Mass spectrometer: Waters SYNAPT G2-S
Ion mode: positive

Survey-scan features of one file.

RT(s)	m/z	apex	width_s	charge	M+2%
566	898.785	5.3e2	19	-	-
566	495.389	5.3e2	10	-	-
566	827.709	5.2e2	12	-	-
566	357.148	5.1e2	12	-	-
566	705.499	5.0e2	19	-	-
566	688.518	4.9e2	8	-	-
566	656.499	4.9e2	15	-	-
566	684.574	4.3e2	8	-	-
566	733.568	4.3e2	9	-	-
566	665.422	4.2e2	7	-	-
566	850.783	4.2e2	8	-	-
566	832.683	4.1e2	9	-	-
566	811.758	3.9e2	5	-	-
566	818.360	3.9e2	5	-	-
566	820.737	3.7e2	12	-	-
566	857.695	3.6e2	20	-	-
566	646.452	3.6e2	8	-	-
566	823.758	3.5e2	10	-	-
566	790.649	3.5e2	8	-	-
566	425.325	3.4e2	12	-	-
566	856.739	3.4e2	8	-	-
566	897.738	3.3e2	7	-	-
567	407.337	3.0e3	8	-	-
567	556.442	2.6e3	8	1	-
567	424.363	2.5e3	8	1	-
567	429.319	1.6e3	7	-	-
567	533.341	7.3e2	7	-	-
567	732.510	6.8e2	17	-	-
567	395.207	6.5e2	7	-	-
567	644.497	5.8e2	7	1	-
567	577.371	5.3e2	6	-	-
567	133.064	4.3e2	14	-	-
567	817.669	4.0e2	18	-	-
567	831.679	3.8e2	32	-	-
567	829.724	3.7e2	28	-	-
567	906.679	3.7e2	10	-	-
567	566.382	3.4e2	9	-	-
567	723.620	3.2e2	10	-	-
567	469.328	3.2e2	29	-	-
568	512.415	4.3e3	7	1	-
